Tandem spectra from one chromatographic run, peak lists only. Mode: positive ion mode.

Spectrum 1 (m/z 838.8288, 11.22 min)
151.130   0.10
158.961   0.12
173.076   0.34
205.049   0.15
205.123   0.09
226.948   0.55
237.105   0.09
261.137   0.08
265.951   0.10
266.967   0.10
270.995   0.09
294.932   0.15
338.949   0.09
362.921   1.00
364.917   0.11
366.952   0.09
401.945   0.08
430.908   0.59
498.894   0.23
650.861   0.08
703.505   0.08
706.758   0.08

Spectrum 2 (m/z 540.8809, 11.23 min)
129.986   0.25
134.014   0.18
134.998   0.11
158.963   0.18
190.097   0.08
200.950   1.00
202.195   0.09
217.921   0.10
226.950   0.13
265.958   0.13
270.974   0.14
278.971   0.09
281.300   0.13
283.323   0.09
294.943   0.11
298.900   0.10
305.157   0.09
311.204   0.11
392.193   0.12
427.836   0.09
508.797   0.12
538.393   0.09

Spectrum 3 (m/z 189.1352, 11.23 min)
107.083   0.13
108.900   0.10
117.052   0.16
134.092   1.00
134.138   0.05
135.100   0.19
137.081   0.16
149.117   0.66
150.127   0.16
150.917   0.10
151.115   0.14
153.073   0.14
158.100   0.19
160.106   0.19
172.109   0.19
173.101   0.14
174.122   0.16
175.137   0.15

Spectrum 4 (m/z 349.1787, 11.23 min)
64.890   0.03
120.986   0.29
129.983   0.20
136.074   0.04
201.045   0.32
204.107   0.38
217.046   0.27
293.117   0.19
308.007   0.19
331.230   0.15
347.176   0.21
349.177   1.00

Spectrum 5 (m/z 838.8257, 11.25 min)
136.102   0.11
158.959   0.21
173.076   0.54
174.076   0.15
175.120   0.21
176.134   0.09
178.157   0.11
226.948   0.36
294.932   0.15
336.926   0.09
362.919   0.69
363.928   0.15
430.907   1.00
432.894   0.11
437.178   0.09
498.899   0.11
498.956   0.10
499.895   0.10
567.865   0.09
582.849   0.10
626.808   0.09
690.888   0.09

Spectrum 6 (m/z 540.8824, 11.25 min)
129.985   0.16
135.000   0.13
137.056   0.12
158.961   0.28
197.969   0.10
200.949   1.00
204.047   0.10
221.082   0.11
226.943   0.19
239.957   0.13
248.927   0.09
252.899   0.12
266.958   0.10
268.951   0.09
283.313   0.12
293.168   0.09
323.005   0.12
339.341   0.10
340.898   0.10
408.462   0.11
422.850   0.09
455.271   0.08

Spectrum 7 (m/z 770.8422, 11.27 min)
108.080   0.14
134.997   0.11
158.963   0.30
159.965   0.09
162.989   0.11
200.952   0.10
218.921   0.11
226.948   1.00
265.964   0.11
294.934   0.22
298.020   0.15
362.923   0.56
378.911   0.10
430.907   0.34
431.914   0.10
432.923   0.09
498.885   0.13
583.282   0.09
594.840   0.09
604.871   0.10
685.411   0.12
701.427   0.09

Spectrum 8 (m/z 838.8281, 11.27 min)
135.003   0.12
145.994   0.12
158.961   0.11
173.074   0.76
174.079   0.20
175.122   0.32
176.139   0.21
226.946   0.76
227.952   0.12
228.948   0.19
239.963   0.12
270.985   0.13
294.931   0.22
336.930   0.13
362.918   0.46
363.923   0.11
368.868   0.12
430.907   1.00
466.206   0.13
498.898   0.32
582.854   0.13
608.867   0.15

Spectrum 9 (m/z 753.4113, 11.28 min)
200.944   0.08
203.176   0.08
207.172   0.08
226.957   0.10
244.980   0.08
270.980   0.08
311.928   0.08
329.224   0.09
346.865   0.07
362.926   0.07
378.969   0.07
409.146   0.08
411.191   0.08
412.050   0.09
422.964   0.09
485.165   0.08
685.430   1.00
686.432   0.37
687.426   0.12
688.450   0.07
709.372   0.10
710.385   0.08

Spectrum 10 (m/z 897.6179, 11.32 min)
159.017   0.09
175.221   0.11
226.947   0.28
235.177   1.00
235.210   0.12
236.180   0.33
248.277   0.10
362.918   0.09
469.916   0.10
474.928   0.10
537.388   0.11
540.868   0.11
556.845   0.11
608.877   0.10
609.854   0.10
624.837   0.14
624.921   0.11
714.320   0.10
748.255   0.14
780.774   0.11
802.748   0.11
828.815   0.11

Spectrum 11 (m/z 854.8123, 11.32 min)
134.097   0.48
162.048   0.43
188.138   0.36
189.135   0.62
190.146   0.38
195.057   0.39
200.943   0.67
226.949   1.00
242.924   0.33
265.938   0.36
310.917   0.36
311.927   0.41
362.920   0.67
378.903   0.37
443.907   0.40
446.888   0.36
448.923   0.35
500.820   0.35
514.889   0.46
515.896   0.51
692.828   0.39
799.813   0.36

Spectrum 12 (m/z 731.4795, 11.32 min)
158.965   0.17
200.954   0.16
211.040   0.16
218.921   0.17
226.951   0.15
229.952   0.19
232.099   0.22
239.951   0.19
336.920   0.20
388.846   0.20
437.265   0.21
457.047   0.15
468.383   0.19
488.973   0.16
524.835   0.17
670.829   0.19
686.225   0.17
686.435   0.75
687.423   1.00
688.428   0.62
689.518   0.15
691.380   0.17

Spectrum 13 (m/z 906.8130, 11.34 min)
136.002   0.24
158.962   0.18
159.965   0.19
226.949   0.89
241.158   0.21
270.977   0.30
294.935   0.24
296.987   0.22
352.914   0.18
362.919   0.55
430.909   1.00
431.140   0.23
431.910   0.48
469.913   0.18
498.900   0.67
499.932   0.19
566.872   0.48
572.875   0.19
575.378   0.19
634.869   0.37
641.906   0.18
750.816   0.26

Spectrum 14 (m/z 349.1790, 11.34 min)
209.070   0.31
223.122   0.38
261.124   0.49
307.086   0.35
349.182   1.00

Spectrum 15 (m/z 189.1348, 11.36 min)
106.902   0.14
119.057   0.14
119.074   0.22
122.092   0.14
132.076   0.19
134.093   1.00
135.101   0.31
146.091   0.16
149.118   0.64
150.121   0.29
153.076   0.15
159.091   0.32
160.106   0.35
161.117   0.19
172.105   0.17
174.115   0.18
174.211   0.05
175.135   0.14

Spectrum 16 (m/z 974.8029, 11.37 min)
158.960   0.23
200.947   0.27
226.945   0.64
267.963   0.21
270.975   0.28
311.141   0.26
313.205   0.26
362.920   0.30
363.916   0.24
381.294   0.22
430.905   1.00
500.330   0.21
501.902   0.29
522.845   0.23
566.883   0.68
570.861   0.22
634.879   0.43
638.808   0.25
761.855   0.23
762.817   0.22
851.241   0.23
933.797   0.25

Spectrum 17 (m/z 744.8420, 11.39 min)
134.998   0.35
158.963   0.46
200.948   1.00
202.943   0.19
216.917   0.18
226.950   0.51
265.955   0.23
270.974   0.50
328.898   0.17
336.922   0.63
337.920   0.21
338.942   0.18
362.916   0.18
382.293   0.18
385.225   0.19
394.882   0.18
404.908   0.42
443.375   0.18
472.879   0.18
472.909   0.21
510.806   0.18
540.872   0.21

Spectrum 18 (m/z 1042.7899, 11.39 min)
158.960   0.34
226.948   0.91
270.981   0.37
281.924   0.34
294.933   0.46
309.987   0.32
362.915   0.72
377.189   0.44
432.919   0.38
464.901   0.36
498.893   1.00
537.909   0.35
566.899   0.38
570.904   0.36
634.887   0.55
635.882   0.33
702.839   0.62
763.279   0.36
770.822   0.48
771.886   0.32
870.786   0.36
966.795   0.32

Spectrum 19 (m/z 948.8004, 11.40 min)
134.997   0.42
158.959   0.53
226.950   0.85
258.106   0.37
265.959   0.71
270.969   0.40
278.935   0.46
336.922   0.43
344.128   0.54
352.903   0.37
364.930   0.52
391.043   0.42
404.911   0.44
421.892   0.47
430.904   0.66
441.972   0.48
469.916   0.44
472.889   0.47
474.934   0.43
504.117   0.44
540.898   1.00
608.867   0.64

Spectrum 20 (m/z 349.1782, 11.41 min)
164.137   0.20
267.062   0.22
295.901   0.03
305.146   0.18
349.181   1.00

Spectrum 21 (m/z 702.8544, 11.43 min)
134.014   0.06
151.073   0.06
158.960   0.09
226.948   1.00
226.989   0.05
227.956   0.05
283.926   0.06
294.935   0.17
295.979   0.06
301.207   0.05
308.906   0.07
352.918   0.06
362.918   0.18
363.931   0.05
365.885   0.08
404.927   0.05
430.910   0.12
515.887   0.05
571.908   0.09
641.563   0.06
643.954   0.06
656.346   0.05

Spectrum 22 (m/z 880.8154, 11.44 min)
135.001   0.46
139.069   0.27
158.961   0.47
214.136   0.31
217.102   0.38
226.946   1.00
265.962   0.30
270.968   0.32
294.931   0.32
336.924   0.64
362.918   0.40
363.923   0.28
404.906   0.69
406.946   0.48
430.902   0.41
469.918   0.34
472.892   0.40
474.938   0.29
528.448   0.26
540.875   0.36
608.855   0.27
650.866   0.26

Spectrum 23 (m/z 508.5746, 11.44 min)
135.005   0.12
158.961   0.16
174.955   0.10
191.064   0.14
206.034   0.12
216.917   0.11
218.914   0.15
221.011   0.13
226.941   0.10
236.985   0.15
252.912   0.12
255.278   0.14
271.323   0.14
302.181   0.19
312.318   0.17
371.154   0.12
372.151   0.26
373.192   0.15
443.299   0.12
464.506   0.12
467.217   0.09
508.572   1.00

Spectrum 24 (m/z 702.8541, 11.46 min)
158.961   0.14
200.946   0.05
218.912   0.05
226.947   1.00
228.944   0.07
243.938   0.05
294.934   0.12
296.942   0.05
336.924   0.06
362.921   0.15
366.007   0.05
397.223   0.05
401.925   0.05
404.903   0.06
432.898   0.06
433.905   0.06
446.889   0.05
462.856   0.05
504.841   0.05
569.312   0.05
637.768   0.05
701.116   0.06

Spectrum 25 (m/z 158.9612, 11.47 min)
119.076   0.41
120.080   0.38
131.051   0.42
144.072   0.23
145.070   1.00
146.082   0.81

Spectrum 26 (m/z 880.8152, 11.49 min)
226.947   1.00
242.923   0.37
265.960   0.49
270.967   0.31
294.932   0.52
355.206   0.29
406.956   0.29
430.909   0.66
472.896   0.61
498.903   0.29
529.368   0.30
541.882   0.32
605.897   0.43
608.868   0.52
610.894   0.63
676.862   0.41
678.913   0.35
761.812   0.33
775.783   0.30
809.857   0.43
877.665   0.32
877.841   0.30

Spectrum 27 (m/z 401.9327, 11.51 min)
122.110   0.32
129.987   1.00
134.092   0.34
136.113   0.43
158.960   0.38
181.113   0.18
200.952   0.43
226.953   0.61
258.132   0.55
283.255   0.42
284.258   0.44
287.168   0.19
311.299   0.45
317.095   0.48
340.336   0.34
367.852   0.05
399.256   0.32
399.316   0.36
400.279   0.29

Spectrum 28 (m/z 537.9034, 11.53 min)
129.988   0.39
130.987   0.27
158.961   0.48
197.965   0.27
200.950   1.00
221.967   0.31
226.945   0.53
228.948   0.26
230.928   0.34
242.944   0.23
243.940   0.26
254.284   0.29
254.941   0.25
265.966   0.48
268.942   0.23
309.164   0.33
432.194   0.23
446.843   0.26
451.482   0.30
488.810   0.29
494.763   0.32
521.376   0.28

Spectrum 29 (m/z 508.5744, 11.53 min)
129.994   0.14
133.084   0.14
135.013   0.15
162.939   0.21
181.083   0.17
226.207   0.18
226.246   0.14
226.947   0.16
228.136   0.18
237.022   0.14
240.910   0.13
270.314   0.18
270.962   0.16
279.128   0.09
284.325   0.10
298.914   0.10
302.206   0.16
370.142   0.07
371.215   0.18
454.485   0.14
505.297   0.19
508.574   1.00

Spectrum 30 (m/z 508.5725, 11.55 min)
158.957   0.12
162.936   0.11
171.055   0.10
197.970   0.11
200.951   0.22
205.086   0.09
218.918   0.13
226.252   0.12
238.092   0.10
256.293   0.11
257.298   0.10
270.975   0.10
279.151   0.08
298.140   0.13
301.217   0.12
313.012   0.09
318.820   0.10
362.247   0.14
377.213   0.10
389.219   0.14
407.229   0.14
508.574   1.00

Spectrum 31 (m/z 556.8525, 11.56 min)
123.035   0.30
129.983   0.25
134.999   0.53
140.955   0.21
158.958   0.58
200.948   0.18
202.991   0.26
216.919   0.58
218.909   0.32
226.948   1.00
230.921   0.17
248.984   0.18
262.899   0.20
270.972   0.19
273.135   0.17
276.934   0.19
283.142   0.22
284.322   0.27
330.882   0.27
353.247   0.23
401.175   0.19
421.120   0.17

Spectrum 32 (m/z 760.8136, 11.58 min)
158.964   0.22
216.920   0.34
226.946   0.91
270.974   0.22
281.931   0.23
326.890   0.20
352.888   1.00
353.045   0.23
366.894   0.22
406.956   0.21
417.945   0.29
418.922   0.23
422.929   0.26
473.899   0.25
481.219   0.22
485.349   0.22
507.846   0.27
514.871   0.21
537.937   0.21
540.881   0.27
682.825   0.21
760.823   0.43

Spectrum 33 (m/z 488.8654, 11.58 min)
128.948   0.41
134.995   0.37
150.128   0.39
158.958   1.00
177.012   0.40
180.957   0.54
200.949   0.45
207.058   0.38
208.938   0.39
226.920   0.65
226.949   0.42
230.926   0.47
244.893   0.52
251.130   0.47
259.025   0.57
266.854   0.41
298.935   0.56
300.906   0.42
334.847   0.41
375.221   0.40
440.346   0.48
469.266   0.42

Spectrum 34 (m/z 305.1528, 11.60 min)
169.971   0.27
182.129   0.27
212.236   0.31
214.057   0.18
258.030   0.18
262.212   0.31
280.073   0.18
305.150   1.00

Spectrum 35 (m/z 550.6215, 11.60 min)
166.081   0.18
200.950   0.21
208.883   0.15
218.906   0.15
226.954   0.29
230.921   0.19
238.120   0.25
270.972   0.18
280.989   0.15
293.086   0.16
295.935   0.16
298.911   0.16
328.930   0.20
342.052   0.24
362.919   0.26
363.138   0.22
415.248   0.16
434.892   0.16
476.307   0.16
547.353   0.17
548.359   0.15
550.620   1.00

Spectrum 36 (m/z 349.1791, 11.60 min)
129.983   0.06
153.049   0.28
153.125   0.05
222.178   0.19
239.124   0.29
246.162   0.08
301.086   0.16
301.117   0.21
305.195   0.27
347.154   0.29
349.178   1.00

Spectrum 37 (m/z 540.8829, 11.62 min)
124.086   0.15
129.984   0.22
132.960   0.09
135.002   0.27
145.956   0.10
158.962   0.24
174.950   0.11
200.948   1.00
216.917   0.14
218.959   0.09
226.959   0.14
245.997   0.10
254.277   0.11
265.944   0.09
310.913   0.09
358.149   0.10
366.944   0.09
409.034   0.12
471.217   0.10
507.263   0.09
517.348   0.16
520.699   0.11

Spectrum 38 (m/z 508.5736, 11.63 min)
135.071   0.10
158.962   0.11
231.933   0.09
240.185   0.08
254.284   0.09
266.964   0.09
270.308   0.19
273.172   0.09
294.307   0.10
313.043   0.10
315.927   0.10
353.876   0.11
371.166   0.10
371.249   0.11
390.260   0.11
391.181   0.09
413.429   0.10
471.757   0.10
475.304   0.08
503.433   0.08
506.311   0.09
508.572   1.00

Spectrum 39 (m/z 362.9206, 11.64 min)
90.978   0.48
128.988   0.19
158.962   1.00
162.003   0.20
226.947   0.42
230.057   0.27
232.057   0.16
240.056   0.22
266.054   0.27
316.192   0.22
317.205   0.20
333.141   0.16
361.226   0.26
361.263   0.27

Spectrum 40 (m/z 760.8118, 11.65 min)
158.962   0.20
174.950   0.19
200.950   0.29
202.986   0.18
226.947   1.00
266.961   0.27
294.926   0.18
301.200   0.17
350.928   0.20
352.889   0.26
362.928   0.36
378.904   0.20
417.924   0.23
430.909   0.21
487.961   0.17
498.880   0.20
510.841   0.22
535.498   0.19
536.867   0.18
554.425   0.21
676.971   0.23
758.229   0.21

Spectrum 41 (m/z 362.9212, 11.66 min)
90.972   0.21
158.960   1.00
159.000   0.19
187.184   0.13
196.232   0.10
197.008   0.21
201.020   0.19
226.952   0.48
228.027   0.18
230.054   0.22
231.142   0.10
232.060   0.20
236.128   0.22
240.052   0.19
242.045   0.23
256.160   0.14
271.077   0.12
307.173   0.17
320.186   0.14
361.131   0.23
361.191   0.22

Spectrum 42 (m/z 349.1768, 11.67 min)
134.997   0.16
142.947   0.05
150.121   0.17
240.052   0.11
256.249   0.20
300.906   0.13
330.745   0.12
347.158   0.14
349.175   1.00

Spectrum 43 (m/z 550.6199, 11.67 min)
135.001   0.23
140.958   0.09
150.123   0.10
164.934   0.09
200.950   0.27
218.977   0.11
219.086   0.09
226.942   0.22
249.147   0.12
265.955   0.14
270.281   0.09
273.142   0.14
282.308   0.12
297.323   0.13
303.061   0.09
312.867   0.10
344.224   0.10
405.295   0.11
437.257   0.10
452.290   0.09
548.359   0.11
550.617   1.00

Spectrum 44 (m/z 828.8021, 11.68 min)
166.122   0.21
200.955   0.19
226.945   1.00
265.960   0.33
270.978   0.58
273.027   0.28
336.915   0.37
354.888   0.24
362.918   0.35
420.876   0.28
422.875   0.22
459.331   0.19
490.003   0.23
498.902   0.38
556.854   0.38
558.833   0.23
572.840   0.23
573.165   0.21
619.079   0.19
640.842   0.20
724.858   0.22
812.788   0.19

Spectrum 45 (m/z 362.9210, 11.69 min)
90.976   0.16
158.961   1.00
160.169   0.10
171.044   0.13
226.946   0.21
230.051   0.14
232.054   0.17
233.083   0.15
240.059   0.14
242.055   0.19
314.160   0.15
333.290   0.06
361.036   0.08
361.191   0.11
361.233   0.15

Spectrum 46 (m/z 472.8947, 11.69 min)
129.989   0.15
134.021   0.28
134.090   0.08
135.000   1.00
136.002   0.18
158.957   0.49
200.949   0.59
226.947   0.14
243.941   0.17
244.971   0.17
311.162   0.19
339.184   0.14
398.858   0.20
403.186   0.12
405.039   0.18
447.377   0.28
450.751   0.12
471.328   0.36
471.364   0.23

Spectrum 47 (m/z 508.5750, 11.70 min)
124.044   0.12
129.992   0.12
158.965   0.11
176.070   0.13
197.973   0.12
200.952   0.13
217.085   0.11
231.045   0.13
231.094   0.09
239.969   0.14
271.080   0.10
307.016   0.17
309.196   0.10
373.188   0.13
376.193   0.10
474.233   0.09
487.820   0.12
488.832   0.11
500.499   0.15
502.741   0.09
506.550   0.09
508.573   1.00

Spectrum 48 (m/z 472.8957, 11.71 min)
129.987   0.12
135.001   1.00
158.965   0.25
197.117   0.14
200.953   0.64
202.983   0.09
244.084   0.10
265.962   0.15
268.925   0.11
270.982   0.16
273.794   0.04
319.218   0.08
323.138   0.12
330.882   0.11
335.189   0.12
385.264   0.07
415.308   0.11
418.372   0.09
471.239   0.14
471.312   0.28

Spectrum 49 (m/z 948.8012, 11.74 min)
129.985   0.30
226.947   1.00
228.963   0.25
242.920   0.28
265.140   0.24
336.921   0.28
346.965   0.25
380.960   0.28
404.912   0.63
406.953   0.44
420.900   0.26
472.910   0.41
473.886   0.26
474.927   0.25
474.966   0.32
498.901   0.42
537.907   0.25
540.887   0.57
671.545   0.26
676.851   0.28
770.813   0.25
932.769   0.25

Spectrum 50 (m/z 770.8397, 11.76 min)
158.961   0.06
203.039   0.05
216.920   0.05
226.946   1.00
227.955   0.06
258.906   0.06
294.933   0.15
296.990   0.06
336.915   0.05
343.821   0.06
362.921   0.32
377.213   0.05
381.305   0.06
404.903   0.06
430.907   0.24
431.911   0.08
498.904   0.08
532.403   0.06
549.912   0.05
567.268   0.06
582.868   0.06
592.765   0.05

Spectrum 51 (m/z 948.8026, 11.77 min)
135.000   0.43
200.944   0.78
226.947   0.82
265.962   0.54
294.931   0.45
336.926   0.45
367.070   0.53
404.904   0.75
465.205   0.54
469.913   0.59
472.891   0.75
474.918   0.62
474.959   0.81
514.875   0.44
537.909   0.56
540.898   0.65
543.022   0.43
566.885   0.48
608.864   1.00
676.863   0.55
751.831   0.50
824.712   0.45

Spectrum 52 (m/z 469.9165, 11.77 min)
90.974   0.22
126.828   0.18
129.988   1.00
158.961   0.17
172.110   0.21
174.950   0.17
179.102   0.17
182.086   0.16
197.970   0.14
198.954   0.15
200.064   0.13
200.948   0.49
218.918   0.18
226.938   0.18
235.083   0.14
245.111   0.19
250.153   0.19
267.088   0.13
279.114   0.18
294.939   0.17
311.292   0.13
404.318   0.17

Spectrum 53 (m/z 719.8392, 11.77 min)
158.959   0.24
176.062   0.22
226.945   0.43
332.129   0.27
353.902   0.25
362.918   1.00
378.902   0.39
422.866   0.23
447.893   0.44
482.512   0.24
498.871   0.24
515.883   0.41
546.841   0.27
582.916   0.28
583.032   0.37
602.839   0.23
652.436   0.23
663.447   0.25
716.311   0.26
716.783   0.25
716.814   0.30
718.208   0.27

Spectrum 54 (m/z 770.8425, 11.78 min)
158.962   0.18
159.965   0.07
197.973   0.08
226.948   1.00
227.955   0.14
228.949   0.08
265.950   0.08
294.937   0.23
336.915   0.07
362.921   0.47
379.908   0.08
420.871   0.06
430.902   0.54
431.909   0.07
437.178   0.06
446.885   0.06
485.901   0.07
498.813   0.07
498.904   0.06
499.894   0.07
517.117   0.08
720.802   0.06

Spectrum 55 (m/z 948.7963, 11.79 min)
158.959   0.39
226.947   1.00
239.957   0.37
310.917   0.31
379.896   0.29
404.911   0.33
448.978   0.32
540.909   0.29
553.464   0.29
609.867   0.38
643.046   0.34
676.855   0.47
677.836   0.30
703.854   0.34
744.835   0.53
744.842   0.47
770.840   0.34
814.859   0.34
815.519   0.32
838.710   0.33
866.252   0.33
944.934   0.31

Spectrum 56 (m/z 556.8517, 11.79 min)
135.000   0.26
158.959   1.00
159.965   0.38
200.942   0.35
200.963   0.29
216.923   0.64
218.936   0.35
226.947   0.90
230.924   0.30
236.174   0.28
239.957   0.26
244.977   0.28
269.307   0.27
274.961   0.43
285.017   0.37
287.188   0.31
355.056   0.33
355.180   0.26
413.372   0.28
478.912   0.32
518.562   0.26
554.865   0.33

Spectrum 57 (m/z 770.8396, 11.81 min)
90.972   0.06
135.000   0.14
158.960   0.05
226.947   1.00
227.955   0.06
228.955   0.07
294.933   0.24
295.086   0.05
295.935   0.06
362.922   0.57
363.069   0.06
363.930   0.09
413.257   0.07
430.908   0.31
431.909   0.09
498.900   0.12
527.908   0.07
556.850   0.05
570.857   0.05
572.846   0.06
700.784   0.05
767.397   0.06

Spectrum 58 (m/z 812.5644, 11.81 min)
135.103   0.06
150.124   1.00
151.126   0.23
163.033   0.06
197.978   0.06
200.949   0.07
226.948   0.11
265.101   0.07
270.973   0.15
325.094   0.05
336.926   0.09
354.899   0.05
381.154   0.06
401.932   0.10
404.913   0.13
406.949   0.07
469.921   0.06
472.893   0.28
474.942   0.08
542.962   0.06
577.987   0.06
589.774   0.06

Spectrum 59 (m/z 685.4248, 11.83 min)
129.987   0.14
169.077   0.10
216.920   0.12
221.070   0.12
226.946   0.32
246.984   0.10
270.972   0.17
284.909   0.12
295.104   0.14
297.265   0.16
336.919   0.10
356.067   0.10
362.910   0.11
413.247   0.14
423.001   0.13
429.080   0.11
430.901   0.13
432.074   0.11
514.862   0.15
556.855   0.15
683.465   0.13
685.426   1.00

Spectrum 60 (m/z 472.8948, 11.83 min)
129.988   0.23
130.985   0.12
134.018   0.21
134.999   1.00
137.058   0.14
158.962   0.20
200.950   0.17
202.071   0.17
203.065   0.16
208.101   0.14
211.121   0.16
223.060   0.16
226.950   0.11
265.960   0.10
270.967   0.17
271.982   0.11
305.035   0.15
314.866   0.08
366.799   0.13
427.268   0.11
471.324   0.18
471.357   0.11

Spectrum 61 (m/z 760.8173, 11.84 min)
158.964   0.26
200.945   0.36
216.919   0.66
226.948   1.00
227.954   0.37
242.949   0.26
271.976   0.30
284.993   0.27
286.972   0.24
336.927   0.26
352.894   0.56
353.154   0.29
353.924   0.27
417.876   0.29
418.869   0.25
420.875   0.54
422.927   0.28
430.925   0.25
490.898   0.25
608.874   0.30
638.823   0.28
640.842   0.32

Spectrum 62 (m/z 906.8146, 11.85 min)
123.035   0.11
158.961   0.11
226.947   0.52
245.133   0.14
283.108   0.11
294.929   0.16
310.906   0.09
327.989   0.10
362.924   0.58
363.919   0.11
406.956   0.10
430.906   1.00
431.923   0.14
498.892   0.23
537.974   0.10
567.884   0.12
579.898   0.10
586.468   0.13
588.967   0.11
634.873   0.19
651.958   0.11
702.848   0.10

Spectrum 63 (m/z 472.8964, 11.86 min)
129.980   0.41
135.001   1.00
150.124   0.39
198.985   0.46
200.951   0.66
200.983   0.12
201.102   0.17
219.098   0.29
227.949   0.24
231.076   0.32
239.162   0.35
268.955   0.32
270.975   0.20
275.159   0.46
291.165   0.43
295.052   0.40
315.135   0.27
372.074   0.32
429.266   0.16
457.243   0.28
471.118   0.37
471.327   0.92

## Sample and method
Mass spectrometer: maXis
Run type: blank
Study: CF sinusitis samples
Repository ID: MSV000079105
